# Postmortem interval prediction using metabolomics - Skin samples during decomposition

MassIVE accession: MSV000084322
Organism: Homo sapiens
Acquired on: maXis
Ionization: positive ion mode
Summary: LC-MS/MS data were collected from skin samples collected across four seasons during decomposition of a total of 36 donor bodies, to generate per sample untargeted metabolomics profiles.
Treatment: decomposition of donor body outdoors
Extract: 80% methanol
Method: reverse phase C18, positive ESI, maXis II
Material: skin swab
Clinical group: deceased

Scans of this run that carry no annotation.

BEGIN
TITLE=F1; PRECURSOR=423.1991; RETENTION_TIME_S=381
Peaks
113.1359 : 29.0
149.0323 : 28.6
227.2038 : 32.7
239.1522 : 26.6
278.1985 : 26.2
363.2457 : 26.2
407.2922 : 27.8
407.3400 : 85.5
408.3385 : 28.6
423.2044 : 100.0
END

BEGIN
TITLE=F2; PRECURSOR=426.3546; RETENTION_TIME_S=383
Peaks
136.1255 : 3.9
181.9930 : 7.1
265.2580 : 6.5
271.1822 : 4.1
311.1877 : 4.0
367.3019 : 4.1
368.3238 : 4.3
407.3116 : 4.0
424.3952 : 4.0
426.3545 : 100.0
END

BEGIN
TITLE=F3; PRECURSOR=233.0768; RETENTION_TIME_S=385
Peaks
107.0497 : 4.7
107.0902 : 4.4
121.0989 : 7.1
160.9842 : 4.6
197.0117 : 4.3
215.0170 : 2.4
233.0766 : 100.0
END

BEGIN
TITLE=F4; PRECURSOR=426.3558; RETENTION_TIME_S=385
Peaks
85.0313 : 8.5
97.0993 : 9.3
132.1019 : 9.3
133.0883 : 10.9
221.1113 : 11.6
407.2864 : 10.1
407.3252 : 17.7
408.3241 : 14.8
424.1856 : 21.5
426.3544 : 100.0
END

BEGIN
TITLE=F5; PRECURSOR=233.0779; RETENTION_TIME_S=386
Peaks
108.9605 : 4.2
121.1044 : 6.4
151.1604 : 6.4
163.1455 : 9.0
177.1374 : 3.3
198.0124 : 6.2
209.0708 : 7.5
215.0168 : 9.3
217.1608 : 2.6
233.0809 : 100.0
END

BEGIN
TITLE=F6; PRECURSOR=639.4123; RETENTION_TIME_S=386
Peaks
133.0854 : 40.6
165.0917 : 22.1
279.2328 : 55.1
337.0913 : 23.1
339.0999 : 19.8
341.2031 : 42.9
341.2671 : 100.0
365.1332 : 29.1
375.2038 : 19.8
567.3265 : 25.8
END

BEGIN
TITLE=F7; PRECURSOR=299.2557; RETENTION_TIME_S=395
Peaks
121.0914 : 6.7
163.0784 : 7.8
173.1289 : 13.3
175.1572 : 8.8
199.1704 : 7.0
211.1632 : 7.1
253.2419 : 10.2
279.2243 : 32.5
281.2383 : 12.6
299.2527 : 100.0
END

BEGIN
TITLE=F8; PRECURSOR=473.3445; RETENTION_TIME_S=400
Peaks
85.1010 : 8.3
105.0338 : 7.9
117.0946 : 10.3
143.0920 : 7.4
175.1292 : 8.1
177.1198 : 10.5
227.1674 : 6.7
233.1775 : 8.8
413.3753 : 7.1
473.3411 : 100.0
END

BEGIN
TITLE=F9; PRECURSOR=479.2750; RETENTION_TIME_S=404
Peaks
191.0054 : 14.0
200.9928 : 12.0
219.0028 : 100.0
249.1210 : 13.4
293.0817 : 12.2
349.1449 : 42.1
405.2040 : 29.4
423.2067 : 19.1
465.3760 : 43.3
479.2803 : 73.0
END

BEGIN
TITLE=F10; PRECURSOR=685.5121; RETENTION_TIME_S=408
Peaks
117.0910 : 18.4
133.0845 : 28.7
177.1126 : 43.1
221.1373 : 22.7
271.2656 : 17.0
283.1762 : 19.4
315.2867 : 18.2
355.2796 : 28.2
503.3066 : 24.7
685.5083 : 100.0
END

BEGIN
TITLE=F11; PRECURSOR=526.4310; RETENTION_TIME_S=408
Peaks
133.0862 : 19.5
177.1140 : 18.9
315.2851 : 11.1
327.2019 : 23.9
465.3481 : 9.1
465.3898 : 7.9
509.4060 : 92.0
510.4147 : 24.4
511.3971 : 10.1
526.4249 : 100.0
END

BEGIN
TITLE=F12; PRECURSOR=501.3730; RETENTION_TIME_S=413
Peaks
95.0379 : 1.9
117.0897 : 2.4
141.1248 : 2.0
163.0837 : 2.3
343.1719 : 2.2
483.3596 : 2.1
486.3295 : 2.0
499.1470 : 5.3
499.3579 : 2.6
501.3753 : 100.0
END

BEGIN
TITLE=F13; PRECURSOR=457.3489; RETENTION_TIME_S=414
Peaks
173.0936 : 4.1
189.1641 : 7.1
207.1734 : 8.2
229.1546 : 5.1
233.1547 : 6.5
437.2983 : 6.9
437.3542 : 5.5
438.3358 : 4.5
455.3532 : 25.6
457.3497 : 100.0
END

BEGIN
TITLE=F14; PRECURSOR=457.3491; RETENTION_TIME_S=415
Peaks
189.1281 : 5.4
207.1723 : 6.0
229.1548 : 15.4
233.1552 : 5.7
395.3385 : 4.6
437.3262 : 6.4
438.3438 : 5.2
455.2731 : 4.8
455.3486 : 33.5
457.3469 : 100.0
END

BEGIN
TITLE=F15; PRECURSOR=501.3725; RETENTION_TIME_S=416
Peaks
87.0458 : 3.6
105.0338 : 2.5
143.1052 : 2.5
175.1400 : 2.5
233.1673 : 4.7
309.1707 : 3.6
499.1499 : 4.6
499.3147 : 3.2
499.3846 : 2.9
501.3739 : 100.0
END

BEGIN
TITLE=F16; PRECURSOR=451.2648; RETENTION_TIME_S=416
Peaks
133.0760 : 6.1
239.1331 : 6.0
351.2056 : 7.1
388.2330 : 6.2
433.3656 : 9.3
436.3528 : 6.4
448.4164 : 6.6
449.2508 : 8.9
449.2885 : 6.9
451.2656 : 100.0
END

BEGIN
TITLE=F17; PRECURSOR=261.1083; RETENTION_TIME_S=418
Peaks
258.9512 : 2.5
261.1050 : 100.0
END

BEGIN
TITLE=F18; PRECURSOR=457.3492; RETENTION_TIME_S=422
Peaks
143.0926 : 2.1
253.1941 : 2.1
389.1784 : 2.2
419.3449 : 2.3
423.2609 : 1.9
439.3171 : 2.2
454.3780 : 4.1
455.2895 : 2.0
455.3681 : 4.5
457.3480 : 100.0
END

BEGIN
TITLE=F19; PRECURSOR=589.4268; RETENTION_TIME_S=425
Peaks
215.1428 : 1.3
251.1362 : 1.3
265.0958 : 1.3
297.2031 : 1.5
409.3457 : 2.5
410.3246 : 1.3
491.2430 : 1.2
587.3854 : 1.5
587.4263 : 1.2
589.4258 : 100.0
END

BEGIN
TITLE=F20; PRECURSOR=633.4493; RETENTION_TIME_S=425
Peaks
204.0660 : 2.7
221.1551 : 2.2
296.2421 : 2.9
321.1293 : 2.2
337.1030 : 8.7
375.3707 : 2.7
457.2274 : 2.4
597.2950 : 2.4
630.2413 : 11.5
633.4543 : 100.0
END

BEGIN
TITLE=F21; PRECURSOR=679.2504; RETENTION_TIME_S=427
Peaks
291.1717 : 3.0
337.1032 : 63.9
338.1107 : 13.8
365.1324 : 100.0
366.0728 : 3.8
366.1357 : 23.2
367.1375 : 4.8
677.3066 : 3.4
677.3899 : 7.1
677.4677 : 22.1
END

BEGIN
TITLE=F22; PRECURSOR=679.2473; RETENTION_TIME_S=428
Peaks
337.1018 : 50.9
338.1102 : 7.6
365.0484 : 6.6
365.1335 : 100.0
366.1435 : 21.5
367.1292 : 4.2
676.4114 : 3.2
677.2059 : 3.9
677.2389 : 4.6
677.4780 : 50.5
END

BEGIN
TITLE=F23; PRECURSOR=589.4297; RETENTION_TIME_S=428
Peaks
183.1272 : 47.7
224.1577 : 47.0
289.2148 : 55.6
393.3386 : 49.0
411.3564 : 100.0
411.3824 : 85.4
451.2452 : 52.3
556.3668 : 49.0
587.3646 : 67.6
587.4186 : 100.0
END

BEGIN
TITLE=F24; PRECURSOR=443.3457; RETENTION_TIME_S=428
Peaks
171.0907 : 7.4
173.1315 : 6.9
177.1342 : 6.1
183.1093 : 7.1
233.0830 : 6.5
355.2151 : 5.4
389.1651 : 5.2
426.3508 : 5.0
441.3332 : 5.0
443.3458 : 100.0
END

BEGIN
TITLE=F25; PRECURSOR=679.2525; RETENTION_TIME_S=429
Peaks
337.0576 : 7.8
337.1047 : 51.4
338.0878 : 6.1
365.0397 : 4.1
365.1325 : 100.0
366.1368 : 15.3
676.4025 : 2.9
677.2360 : 3.0
677.3643 : 5.8
677.4718 : 33.0
END

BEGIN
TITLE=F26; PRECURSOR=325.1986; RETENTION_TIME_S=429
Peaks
95.0927 : 6.9
123.1192 : 8.3
207.2098 : 6.3
245.2288 : 9.8
269.2097 : 6.1
307.2550 : 6.1
307.2754 : 8.7
309.2591 : 8.8
323.2560 : 6.5
325.1971 : 100.0
END

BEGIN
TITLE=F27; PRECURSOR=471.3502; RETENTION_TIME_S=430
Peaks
111.1182 : 36.3
170.0697 : 26.4
189.1131 : 100.0
233.0780 : 43.1
261.1084 : 27.3
371.2035 : 31.5
411.3459 : 40.5
451.3363 : 29.9
469.2799 : 30.2
469.3352 : 57.3
END

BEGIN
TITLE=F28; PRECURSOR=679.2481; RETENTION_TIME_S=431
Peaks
184.0844 : 3.9
337.1058 : 49.2
338.1050 : 9.8
349.2752 : 4.0
365.0199 : 3.6
365.1324 : 100.0
366.0375 : 4.8
366.1349 : 16.2
369.2875 : 6.5
677.4840 : 11.8
END

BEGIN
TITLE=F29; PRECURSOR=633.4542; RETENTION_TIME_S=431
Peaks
133.0930 : 12.7
227.1049 : 13.0
337.1022 : 21.7
338.1158 : 14.3
412.3538 : 13.6
425.3140 : 11.6
445.1953 : 10.3
631.4020 : 30.6
631.4429 : 25.8
633.4515 : 100.0
END

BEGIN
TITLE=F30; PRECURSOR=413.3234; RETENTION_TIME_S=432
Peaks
86.0883 : 2.8
126.0582 : 2.6
153.1295 : 2.9
164.1201 : 2.2
171.1064 : 2.3
176.1148 : 2.6
185.1115 : 2.3
356.2022 : 2.7
411.3651 : 15.7
413.3207 : 100.0
END

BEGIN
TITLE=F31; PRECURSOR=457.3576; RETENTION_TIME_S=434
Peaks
175.0961 : 7.1
217.1947 : 7.2
227.1240 : 6.1
245.1419 : 9.3
303.2244 : 5.6
327.1372 : 6.5
369.3110 : 5.8
403.3478 : 7.1
439.3459 : 7.9
457.3531 : 100.0
END

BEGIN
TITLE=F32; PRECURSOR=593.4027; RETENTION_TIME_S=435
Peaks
149.0562 : 12.5
395.3617 : 16.3
411.3638 : 100.0
412.3185 : 15.1
412.3636 : 43.5
413.3787 : 16.0
429.3728 : 14.0
431.3819 : 36.8
591.3760 : 31.7
591.4033 : 29.5
END

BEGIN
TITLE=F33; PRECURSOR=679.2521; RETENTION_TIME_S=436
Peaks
335.2180 : 3.9
337.0561 : 4.7
337.1048 : 56.2
338.0803 : 6.7
338.1163 : 13.7
365.0299 : 4.5
365.0603 : 6.2
365.1357 : 100.0
366.1390 : 26.1
677.4811 : 24.8
END

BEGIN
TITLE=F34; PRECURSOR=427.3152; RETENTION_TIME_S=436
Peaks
147.1215 : 15.2
161.0951 : 13.1
187.1506 : 18.8
237.1728 : 11.5
253.2090 : 10.6
340.2654 : 14.0
381.3189 : 14.1
382.3051 : 11.6
411.3563 : 22.5
427.3141 : 100.0
END

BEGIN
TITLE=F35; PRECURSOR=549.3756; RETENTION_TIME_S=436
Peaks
133.0851 : 5.6
233.0823 : 9.1
277.0635 : 6.0
337.1067 : 30.2
421.2220 : 5.4
546.4105 : 9.3
547.3125 : 5.5
547.3605 : 15.7
547.3909 : 17.9
549.3675 : 100.0
END

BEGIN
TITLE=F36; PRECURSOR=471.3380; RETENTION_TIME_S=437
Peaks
132.1048 : 13.5
261.1133 : 25.7
327.2870 : 30.7
411.3448 : 13.0
428.3590 : 13.3
454.3432 : 13.8
469.3436 : 16.1
469.3925 : 16.4
469.4516 : 16.6
471.3387 : 100.0
END

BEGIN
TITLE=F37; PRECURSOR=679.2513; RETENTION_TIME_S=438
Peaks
337.1018 : 67.4
338.0973 : 8.7
365.0869 : 11.2
365.1358 : 100.0
366.1493 : 19.1
496.4125 : 4.4
514.4055 : 17.6
515.3980 : 8.0
677.4418 : 9.2
677.4885 : 13.0
END

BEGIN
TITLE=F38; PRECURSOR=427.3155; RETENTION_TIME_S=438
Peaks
99.0889 : 63.5
159.1076 : 68.3
162.1340 : 66.7
177.1105 : 61.1
185.1327 : 74.6
247.1671 : 100.0
325.2530 : 64.3
409.3346 : 72.2
411.3376 : 95.3
425.3341 : 70.7
END

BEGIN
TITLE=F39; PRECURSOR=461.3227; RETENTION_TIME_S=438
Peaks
161.0887 : 6.1
237.2203 : 5.9
249.1480 : 5.7
301.2570 : 6.1
333.1566 : 5.8
400.3329 : 5.8
427.3622 : 8.6
445.3591 : 8.5
446.3630 : 6.4
461.3203 : 100.0
END

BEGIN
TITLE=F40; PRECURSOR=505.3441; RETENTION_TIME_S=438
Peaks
89.0645 : 6.2
99.0448 : 7.5
267.1703 : 8.5
377.1903 : 9.5
459.3420 : 8.0
467.3344 : 10.5
503.3042 : 6.1
503.3700 : 6.5
503.4029 : 8.5
505.3499 : 100.0
END

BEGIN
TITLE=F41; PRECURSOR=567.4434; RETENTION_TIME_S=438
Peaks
133.0853 : 30.2
200.0822 : 29.8
311.2910 : 47.0
327.2161 : 28.9
328.3024 : 27.9
368.3052 : 25.4
368.3540 : 100.0
371.2264 : 25.7
565.3655 : 27.0
567.4436 : 91.4
END

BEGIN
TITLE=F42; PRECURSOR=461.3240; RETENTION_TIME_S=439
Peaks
265.1555 : 7.1
422.3361 : 17.2
440.3685 : 8.9
441.3533 : 6.8
443.3206 : 8.1
446.3368 : 6.6
458.3587 : 10.8
459.3094 : 6.4
459.3755 : 11.7
461.3207 : 100.0
END

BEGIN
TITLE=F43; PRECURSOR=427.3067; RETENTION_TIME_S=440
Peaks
143.0762 : 16.9
189.1271 : 13.4
193.1225 : 13.0
229.1662 : 13.4
381.3160 : 16.1
409.3232 : 16.7
411.3728 : 12.0
424.3582 : 11.8
425.3705 : 17.5
427.3025 : 100.0
END

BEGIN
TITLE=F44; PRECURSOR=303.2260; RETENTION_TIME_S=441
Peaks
145.0828 : 37.1
149.1001 : 10.0
191.1243 : 13.8
201.1546 : 7.6
210.1969 : 7.8
221.2204 : 7.4
222.2768 : 8.1
269.1724 : 8.5
285.1341 : 8.9
303.2236 : 100.0
END

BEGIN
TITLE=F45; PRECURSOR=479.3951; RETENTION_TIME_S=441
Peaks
89.0541 : 48.6
159.1053 : 33.8
177.1106 : 52.8
283.1751 : 74.1
425.3493 : 41.7
443.3488 : 68.1
444.3553 : 89.4
461.3657 : 100.0
462.3452 : 51.4
477.3685 : 53.7
END

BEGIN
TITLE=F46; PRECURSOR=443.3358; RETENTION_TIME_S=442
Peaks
131.0708 : 36.9
147.1107 : 37.4
187.1536 : 39.9
213.1112 : 35.9
214.1057 : 35.4
333.1107 : 40.9
424.3640 : 35.9
425.3427 : 37.9
426.3412 : 37.9
441.3325 : 100.0
END

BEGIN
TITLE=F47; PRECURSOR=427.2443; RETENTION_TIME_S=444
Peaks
97.0655 : 26.7
112.9075 : 26.7
182.9716 : 28.3
198.9984 : 27.1
231.1596 : 25.9
281.2212 : 27.1
410.3146 : 27.5
425.2321 : 31.1
425.3228 : 38.6
427.2450 : 100.0
END

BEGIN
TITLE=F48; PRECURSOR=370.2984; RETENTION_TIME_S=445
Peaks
95.0854 : 80.5
106.0894 : 86.6
269.1963 : 73.1
293.2281 : 79.1
296.2562 : 71.6
315.2313 : 68.6
317.2031 : 100.0
337.1547 : 82.1
352.3716 : 73.1
368.3473 : 86.6
END

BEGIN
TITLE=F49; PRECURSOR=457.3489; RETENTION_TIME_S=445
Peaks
133.1030 : 23.4
197.0107 : 24.3
213.1125 : 20.5
217.1452 : 23.6
289.1814 : 24.9
437.3270 : 31.9
437.3570 : 22.0
455.3258 : 34.7
455.3537 : 46.6
457.3501 : 100.0
END

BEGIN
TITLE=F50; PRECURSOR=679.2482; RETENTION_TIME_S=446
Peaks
247.2191 : 5.0
261.1060 : 4.6
325.2779 : 4.7
337.1049 : 72.8
338.1030 : 17.4
365.0511 : 4.3
365.1339 : 100.0
366.1369 : 31.2
367.1396 : 5.9
677.4275 : 4.6
END

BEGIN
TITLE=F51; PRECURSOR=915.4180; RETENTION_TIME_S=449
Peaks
179.0643 : 2.7
259.0318 : 4.8
315.0967 : 10.9
499.2453 : 3.9
527.2403 : 5.6
545.2277 : 3.1
601.3097 : 100.0
602.1946 : 2.1
602.3118 : 32.5
603.3216 : 6.6
END

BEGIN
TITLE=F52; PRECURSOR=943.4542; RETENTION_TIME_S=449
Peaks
259.0386 : 4.7
315.0925 : 13.2
316.0948 : 3.2
387.1194 : 3.1
481.2793 : 6.2
545.2567 : 3.3
601.1335 : 3.0
601.3065 : 100.0
602.3140 : 35.4
603.3122 : 4.8
END

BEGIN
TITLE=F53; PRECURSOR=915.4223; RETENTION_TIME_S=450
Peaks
241.0203 : 2.5
259.0335 : 3.8
315.0973 : 10.4
499.2498 : 4.1
527.2280 : 4.3
545.2589 : 4.3
546.2321 : 3.4
601.3067 : 100.0
602.3106 : 36.5
603.3085 : 6.6
END

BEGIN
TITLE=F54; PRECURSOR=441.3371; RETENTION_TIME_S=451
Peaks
107.0835 : 28.8
135.1154 : 32.8
173.0896 : 29.4
189.1674 : 30.7
203.1354 : 26.1
263.1912 : 27.9
423.3221 : 36.2
425.3184 : 34.7
439.3685 : 27.9
441.3307 : 100.0
END

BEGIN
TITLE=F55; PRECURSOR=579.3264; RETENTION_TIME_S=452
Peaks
180.9886 : 36.6
234.9953 : 43.0
262.9940 : 100.0
267.1643 : 18.1
449.1831 : 32.6
505.2194 : 26.2
505.2586 : 31.1
523.2566 : 29.7
577.4256 : 33.5
579.3213 : 70.0
END

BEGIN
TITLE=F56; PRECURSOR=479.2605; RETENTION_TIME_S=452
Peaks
188.0597 : 14.1
235.0165 : 14.3
245.1343 : 16.1
399.3236 : 16.3
413.3391 : 22.2
432.2348 : 14.1
438.3497 : 15.4
477.2868 : 17.0
477.3646 : 16.3
479.2588 : 100.0
END

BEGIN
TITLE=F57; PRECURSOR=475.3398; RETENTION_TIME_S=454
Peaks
149.0537 : 41.9
183.2178 : 32.3
311.2675 : 32.8
325.2223 : 36.8
399.3270 : 51.0
427.3453 : 34.3
437.3632 : 43.9
459.3506 : 100.0
460.3425 : 36.4
473.3246 : 65.6
END

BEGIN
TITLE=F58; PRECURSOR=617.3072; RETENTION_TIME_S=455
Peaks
179.0679 : 8.6
259.0333 : 11.9
269.1328 : 14.7
275.0238 : 8.7
315.0929 : 18.4
487.1683 : 8.0
561.2555 : 10.2
614.4214 : 5.7
615.4452 : 8.3
617.3053 : 100.0
END

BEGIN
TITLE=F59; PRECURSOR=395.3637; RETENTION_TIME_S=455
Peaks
109.0832 : 36.4
140.0657 : 34.1
145.1026 : 40.3
149.0919 : 32.4
159.1167 : 100.0
173.1372 : 66.5
229.1900 : 39.8
241.1869 : 33.5
295.2397 : 34.1
393.2184 : 47.7
END

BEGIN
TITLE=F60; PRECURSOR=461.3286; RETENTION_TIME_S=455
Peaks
177.1679 : 28.5
275.2744 : 32.0
397.3528 : 22.1
415.3144 : 47.9
441.3314 : 21.1
441.3660 : 24.8
443.3141 : 100.0
444.2858 : 23.1
444.3217 : 43.2
461.3340 : 53.1
END

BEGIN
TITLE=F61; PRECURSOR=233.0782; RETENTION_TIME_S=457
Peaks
99.0434 : 6.8
178.0553 : 6.2
233.0755 : 100.0
END

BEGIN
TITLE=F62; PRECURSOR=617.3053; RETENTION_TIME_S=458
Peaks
191.1913 : 7.3
269.1389 : 8.2
270.0859 : 7.0
315.0927 : 12.6
389.1581 : 8.0
487.1469 : 8.7
597.5082 : 7.5
615.3667 : 13.7
615.3997 : 19.7
617.3068 : 100.0
END

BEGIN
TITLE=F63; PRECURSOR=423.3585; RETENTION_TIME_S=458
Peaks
147.1203 : 27.0
161.1266 : 23.1
161.1441 : 22.4
175.1500 : 34.4
180.9901 : 100.0
187.1517 : 24.8
191.1751 : 31.4
215.1777 : 22.7
221.1478 : 34.0
231.2235 : 25.9
END

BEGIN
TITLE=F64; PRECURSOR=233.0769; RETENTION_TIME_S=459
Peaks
160.1290 : 9.5
233.0788 : 100.0
END

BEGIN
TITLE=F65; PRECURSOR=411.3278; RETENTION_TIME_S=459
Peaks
111.1085 : 82.4
160.1230 : 80.2
165.1590 : 100.0
171.1154 : 72.5
199.1315 : 62.6
213.1786 : 60.4
269.1396 : 63.7
394.3345 : 73.6
409.2795 : 73.6
409.3328 : 64.8
END

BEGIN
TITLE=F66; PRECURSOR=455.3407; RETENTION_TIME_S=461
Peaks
105.0333 : 35.3
173.1327 : 26.8
175.1219 : 25.1
251.0555 : 28.6
329.2542 : 26.1
395.2885 : 29.3
419.3850 : 28.3
437.3276 : 44.9
439.3503 : 35.0
453.3500 : 100.0
END

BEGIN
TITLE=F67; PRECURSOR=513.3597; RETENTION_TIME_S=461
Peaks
103.0782 : 53.7
121.0969 : 52.9
173.1564 : 53.7
189.1589 : 58.8
257.2565 : 53.7
263.1577 : 72.8
393.3190 : 100.0
453.3336 : 70.6
511.2804 : 85.3
511.3940 : 83.8
END

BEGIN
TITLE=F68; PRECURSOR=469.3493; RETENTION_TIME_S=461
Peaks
171.1210 : 40.0
213.1093 : 40.7
217.1924 : 39.3
407.3180 : 42.7
411.3244 : 32.0
435.3363 : 35.7
451.3122 : 36.0
453.3043 : 58.6
453.3405 : 100.0
469.3449 : 66.4
END

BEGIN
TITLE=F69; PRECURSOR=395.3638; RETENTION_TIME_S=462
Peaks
81.0729 : 13.8
85.1057 : 12.2
111.1232 : 16.0
159.1140 : 18.2
171.1098 : 18.0
284.2425 : 12.2
334.2910 : 12.6
377.3401 : 13.8
393.3624 : 17.8
395.3589 : 100.0
END

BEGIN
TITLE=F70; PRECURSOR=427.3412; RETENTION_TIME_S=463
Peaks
123.0700 : 5.8
191.1626 : 5.7
249.1080 : 6.2
249.1849 : 6.7
271.1921 : 5.6
383.3302 : 5.9
411.3338 : 11.0
411.3652 : 8.1
425.3250 : 6.1
427.3352 : 100.0
END

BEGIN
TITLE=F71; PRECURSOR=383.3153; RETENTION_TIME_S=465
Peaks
95.0830 : 19.7
119.0847 : 21.0
137.1345 : 20.0
247.2085 : 19.7
266.2720 : 21.0
338.3492 : 31.5
361.1871 : 24.6
363.2774 : 32.8
381.2857 : 39.0
383.3202 : 100.0
END

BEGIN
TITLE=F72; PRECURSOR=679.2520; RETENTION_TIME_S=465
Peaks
309.2785 : 9.4
337.1051 : 79.2
338.0761 : 8.1
338.1160 : 14.0
365.1353 : 100.0
366.1319 : 28.4
677.2077 : 7.4
677.3620 : 15.7
677.4216 : 10.5
677.4710 : 14.8
END

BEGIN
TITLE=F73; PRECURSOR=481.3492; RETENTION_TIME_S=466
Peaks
97.1007 : 3.2
107.0901 : 3.3
157.1068 : 3.9
189.1096 : 5.0
227.1270 : 3.1
439.2526 : 3.2
463.3698 : 3.4
479.3377 : 3.5
479.4028 : 4.5
481.3465 : 100.0
END

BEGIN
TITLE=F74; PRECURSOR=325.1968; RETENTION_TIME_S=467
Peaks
115.0795 : 34.3
139.1131 : 48.0
149.1458 : 39.2
199.1698 : 41.6
247.2434 : 31.4
265.2288 : 92.6
265.2512 : 84.3
283.2591 : 35.3
284.2942 : 100.0
285.3045 : 32.8
END

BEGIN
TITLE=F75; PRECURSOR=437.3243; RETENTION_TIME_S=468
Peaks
165.0890 : 6.6
177.1174 : 6.2
243.2085 : 6.8
311.2723 : 18.7
324.2842 : 15.3
377.3431 : 6.1
418.3548 : 5.9
435.2827 : 8.0
435.3253 : 9.1
437.3228 : 100.0
END

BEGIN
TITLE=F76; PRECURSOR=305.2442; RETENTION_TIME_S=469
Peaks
123.0735 : 15.9
145.0862 : 17.4
151.1539 : 5.9
178.1176 : 11.7
199.1482 : 8.9
305.2412 : 100.0
END

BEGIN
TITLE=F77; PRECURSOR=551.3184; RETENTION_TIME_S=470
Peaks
108.0876 : 11.5
309.2886 : 16.6
375.2041 : 11.7
477.2499 : 12.4
495.2458 : 13.7
511.2164 : 12.9
549.2369 : 12.2
549.3057 : 23.9
549.3828 : 25.0
551.3163 : 100.0
END

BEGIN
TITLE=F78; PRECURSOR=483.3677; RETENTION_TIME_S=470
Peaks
125.0944 : 16.0
173.1203 : 13.6
239.2085 : 15.8
264.1766 : 15.5
396.7824 : 15.8
445.3619 : 23.5
463.3596 : 16.7
481.2847 : 36.4
481.3430 : 100.0
483.3692 : 63.3
END

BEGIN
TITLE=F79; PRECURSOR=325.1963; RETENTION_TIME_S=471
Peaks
109.0884 : 98.9
141.1584 : 74.1
168.1671 : 94.4
199.1534 : 79.8
200.1718 : 79.8
248.2388 : 75.3
265.2459 : 76.4
284.2657 : 100.0
284.2968 : 75.3
323.2348 : 76.4
END

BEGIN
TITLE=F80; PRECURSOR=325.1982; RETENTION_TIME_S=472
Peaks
101.0580 : 100.0
127.0759 : 71.8
151.1101 : 71.8
169.0968 : 80.3
199.1417 : 90.2
214.0785 : 69.0
247.2400 : 76.0
251.0317 : 69.0
266.2461 : 83.1
309.2797 : 57.8
END

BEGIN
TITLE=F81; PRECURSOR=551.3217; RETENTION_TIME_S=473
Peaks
123.1141 : 14.5
159.1132 : 15.3
221.1246 : 19.9
245.2226 : 17.5
451.2643 : 22.3
495.2610 : 22.3
548.3393 : 22.6
548.3759 : 15.9
549.2989 : 17.7
549.3769 : 100.0
END

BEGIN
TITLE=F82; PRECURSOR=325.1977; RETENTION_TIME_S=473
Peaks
93.0687 : 8.5
153.1308 : 9.9
183.1335 : 8.1
187.1291 : 9.1
256.2365 : 5.5
257.2456 : 12.9
265.2443 : 9.5
279.2450 : 8.5
284.2998 : 15.6
325.1998 : 100.0
END

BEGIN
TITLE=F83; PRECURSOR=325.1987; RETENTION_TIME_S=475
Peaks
95.0787 : 64.3
109.0958 : 100.0
111.1097 : 94.0
116.0067 : 67.9
177.1711 : 86.9
181.1266 : 81.0
252.2083 : 60.7
281.2213 : 70.2
283.2582 : 76.2
323.1800 : 95.3
END

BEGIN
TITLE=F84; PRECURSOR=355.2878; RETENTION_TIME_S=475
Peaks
97.0678 : 81.6
118.0607 : 54.3
125.1144 : 52.4
139.0773 : 54.3
169.1217 : 54.3
265.2557 : 76.7
313.2917 : 58.3
318.3224 : 74.7
331.2805 : 100.0
332.2609 : 73.8
END

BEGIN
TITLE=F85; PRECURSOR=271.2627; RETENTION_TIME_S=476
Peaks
103.0668 : 5.2
107.0761 : 6.8
110.1024 : 8.2
117.0956 : 7.5
153.1297 : 6.5
212.1023 : 6.9
215.1888 : 5.2
242.2270 : 6.4
269.1155 : 5.5
271.2596 : 100.0
END

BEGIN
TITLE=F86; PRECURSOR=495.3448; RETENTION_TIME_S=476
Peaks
173.1310 : 19.0
184.1895 : 20.0
199.1242 : 19.0
245.1728 : 25.4
259.1616 : 21.0
479.3217 : 21.4
480.2990 : 20.0
480.3898 : 25.4
493.3321 : 20.0
495.3428 : 100.0
END

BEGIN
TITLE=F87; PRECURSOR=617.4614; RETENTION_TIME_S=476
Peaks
93.0655 : 23.5
185.0380 : 19.5
185.0786 : 19.5
297.2470 : 23.2
317.1538 : 20.4
331.2183 : 21.4
423.3222 : 25.4
614.4037 : 19.5
615.4478 : 19.8
617.4631 : 100.0
END

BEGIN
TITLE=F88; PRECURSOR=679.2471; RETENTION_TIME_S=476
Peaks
105.1054 : 6.4
217.0412 : 5.5
262.1184 : 5.0
337.1023 : 33.7
338.1124 : 16.4
365.1336 : 100.0
366.1399 : 16.4
676.4636 : 5.3
677.4221 : 11.1
677.4880 : 7.8
END

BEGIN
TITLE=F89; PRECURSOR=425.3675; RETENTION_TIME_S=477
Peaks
107.0724 : 58.3
173.1259 : 68.1
175.1529 : 59.7
176.1472 : 52.8
191.1717 : 77.1
191.1893 : 61.1
201.1620 : 54.2
351.3156 : 52.8
367.3208 : 51.4
407.3538 : 100.0
END

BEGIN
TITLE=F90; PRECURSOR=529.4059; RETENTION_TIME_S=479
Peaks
99.0458 : 7.4
123.1219 : 7.9
140.1131 : 5.9
182.1341 : 8.1
187.1384 : 5.3
190.0872 : 6.5
400.2471 : 5.9
467.3595 : 8.7
486.3533 : 5.9
529.4092 : 100.0
END

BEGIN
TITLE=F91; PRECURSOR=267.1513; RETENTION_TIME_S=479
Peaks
93.0660 : 100.0
167.1102 : 66.1
223.1251 : 75.8
249.1463 : 64.5
END

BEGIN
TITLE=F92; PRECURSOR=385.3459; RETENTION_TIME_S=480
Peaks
159.1130 : 100.0
171.1182 : 38.0
177.1164 : 26.3
199.1374 : 27.6
199.1548 : 31.8
213.1617 : 35.1
217.1910 : 26.6
367.3029 : 28.2
367.3382 : 88.3
368.3412 : 43.8
END

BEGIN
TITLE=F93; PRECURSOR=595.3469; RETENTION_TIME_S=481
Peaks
120.0824 : 21.8
177.1349 : 22.1
241.1000 : 26.3
249.1425 : 25.7
263.2414 : 23.9
373.1186 : 24.8
592.4348 : 26.6
593.2450 : 33.8
593.3104 : 100.0
593.4414 : 23.6
END

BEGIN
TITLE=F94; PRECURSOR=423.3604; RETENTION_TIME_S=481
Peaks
151.1416 : 17.1
180.9876 : 27.6
189.1637 : 21.4
217.1606 : 18.3
236.2049 : 24.8
237.0544 : 19.3
241.1982 : 23.6
405.3605 : 41.4
406.3483 : 23.6
423.3571 : 100.0
END

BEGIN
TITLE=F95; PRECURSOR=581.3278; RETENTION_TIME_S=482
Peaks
135.1181 : 14.6
262.9528 : 16.7
262.9925 : 16.0
287.1659 : 14.3
338.0875 : 14.1
368.1461 : 14.3
453.2081 : 15.7
579.4175 : 35.9
579.4620 : 29.3
581.3257 : 100.0
END

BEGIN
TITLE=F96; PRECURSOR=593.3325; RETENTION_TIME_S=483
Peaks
109.0620 : 17.7
159.0971 : 14.1
194.1233 : 12.7
277.2093 : 12.9
482.1903 : 13.6
590.4308 : 16.9
591.2952 : 12.7
591.4191 : 28.5
591.4529 : 20.3
593.3359 : 100.0
END

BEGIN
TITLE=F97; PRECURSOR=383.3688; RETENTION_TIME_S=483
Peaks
91.0469 : 27.0
121.1043 : 41.4
135.1211 : 43.2
141.0687 : 47.3
203.1726 : 29.7
215.1714 : 45.0
283.2423 : 25.7
315.3133 : 32.0
368.3015 : 27.0
383.3702 : 100.0
END

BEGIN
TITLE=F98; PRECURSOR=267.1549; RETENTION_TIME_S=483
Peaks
207.1025 : 68.1
251.1870 : 72.4
265.0934 : 100.0
END

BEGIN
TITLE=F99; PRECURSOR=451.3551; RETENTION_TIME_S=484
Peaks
121.1062 : 13.7
175.1500 : 14.6
177.1629 : 25.7
187.1462 : 55.3
201.1623 : 34.9
227.1789 : 16.5
231.2013 : 13.7
247.1691 : 20.3
391.3279 : 48.5
451.3509 : 100.0
END

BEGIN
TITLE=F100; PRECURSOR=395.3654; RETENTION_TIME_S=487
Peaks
94.0768 : 12.3
97.1059 : 20.3
133.1088 : 15.2
145.0863 : 18.1
159.1211 : 21.7
201.1603 : 15.4
231.2109 : 12.4
255.2021 : 17.5
393.3127 : 15.4
395.3613 : 100.0
END
